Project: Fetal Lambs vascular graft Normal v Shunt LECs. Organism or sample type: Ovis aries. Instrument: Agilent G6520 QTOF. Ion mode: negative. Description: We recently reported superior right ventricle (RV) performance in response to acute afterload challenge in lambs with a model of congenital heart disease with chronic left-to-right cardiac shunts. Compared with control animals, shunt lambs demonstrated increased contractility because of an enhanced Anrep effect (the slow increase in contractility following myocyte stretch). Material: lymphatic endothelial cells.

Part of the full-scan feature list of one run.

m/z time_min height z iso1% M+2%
216.923 23.86 1.8e3 - - -
134.972 23.86 1.3e3 - - -
198.957 23.86 1.3e3 - - -
98.952 23.87 2.0e3 - - -
436.858 23.91 1.4e3 - - -
176.982 23.91 1.4e3 - - -
242.966 24.01 2.6e3 - - -
216.922 24.04 1.8e3 - - -
192.993 24.06 1.5e3 - - -
234.919 24.11 1.4e3 - - -
254.901 24.12 2.8e3 - - -
192.889 24.16 2.1e3 - - -
410.848 24.16 1.4e3 - - -
196.880 24.19 1.9e3 - - -
252.903 24.21 1.5e3 - - -
414.827 24.22 1.4e3 - - -
414.819 24.24 1.5e3 - - -
186.974 24.24 1.3e3 - - -
198.909 24.27 1.4e3 - - -
235.016 24.31 2.4e3 - - -
300.991 24.32 1.3e3 - - -
234.921 24.34 1.5e3 - - -
192.993 24.36 1.7e3 - - -
223.021 24.36 1.4e3 - - -
235.019 24.37 2.3e3 - - -
474.836 24.39 1.3e3 - - -
276.943 24.42 1.6e3 - - -
256.897 24.45 1.9e3 - - -
294.893 24.45 1.3e3 - - -
235.023 24.49 2.3e3 - - -
278.943 24.49 1.4e3 - - -
410.853 24.50 1.3e3 - - -
210.915 24.52 1.6e3 - - -
193.029 24.52 1.5e3 - - -
233.043 24.55 1.7e3 - - -
408.858 24.57 1.3e3 - - -
116.962 24.59 4.0e3 - - -
176.929 24.62 2.4e3 - - -
410.847 24.62 1.6e3 - - -
258.918 24.65 2.5e3 - - -
416.807 24.65 1.3e3 - - -
173.957 24.67 3.0e3 - - -
196.882 24.70 1.6e3 - - -
254.955 24.72 1.3e3 - - -
440.856 24.77 1.4e3 - - -
278.943 24.77 1.3e3 - - -
176.980 24.79 1.3e3 - - -
233.923 24.82 1.6e3 - - -
412.829 24.84 1.6e3 - - -
194.939 24.90 4.3e3 - - -
278.939 24.90 1.3e3 - - -
235.018 24.97 2.4e3 - - -
780.033 24.97 1.6e3 - - -
408.861 24.97 1.4e3 - - -
358.877 24.97 1.4e3 - - -
252.904 24.99 1.9e3 - - -
279.232 25.00 3.0e3 - - -
196.884 25.00 1.7e3 - - -
416.806 25.00 1.3e3 - - -
155.947 25.02 3.2e3 - - -
605.997 25.02 2.0e3 - - -
414.824 25.04 1.6e3 - - -
438.854 25.05 1.8e3 - - -
234.921 25.05 1.7e3 - - -
192.885 25.07 2.2e3 - - -
223.021 25.07 1.5e3 - - -
174.953 25.09 3.3e3 - - -
156.949 25.09 3.1e3 - - -
186.974 25.10 1.6e3 - - -
143.107 25.10 1.5e3 - - -
336.897 25.12 3.4e3 - - -
256.900 25.12 2.1e3 - - -
292.891 25.14 4.3e3 - - -
207.067 25.14 3.7e3 - - -
216.923 25.15 1.8e3 - - -
310.898 25.17 1.9e3 - - -
192.888 25.17 1.8e3 - - -
352.853 25.17 1.8e3 - - -
233.044 25.19 1.5e3 - - -
1030.011 25.20 4.3e3 - - -
983.996 25.20 3.7e3 - - -
996.009 25.20 3.2e3 - - -
265.034 25.20 1.3e3 - - -
280.938 25.20 1.3e3 - - -
294.894 25.22 1.4e3 - - -
98.960 25.30 2.1e3 - - -
192.915 25.30 1.3e3 - - -
204.913 25.39 2.1e3 - - -
276.945 25.40 1.4e3 - - -
412.829 25.42 1.6e3 - - -
436.860 25.42 1.5e3 - - -
983.996 25.44 2.5e3 1 31 -
216.922 25.44 1.9e3 - - -
605.997 25.44 1.7e3 - - -
254.954 25.44 1.4e3 - - -
440.856 25.44 1.4e3 - - -
265.032 25.45 1.4e3 - - -
310.900 25.47 2.2e3 - - -
192.993 25.47 1.4e3 - - -
194.880 25.49 2.1e3 - - -
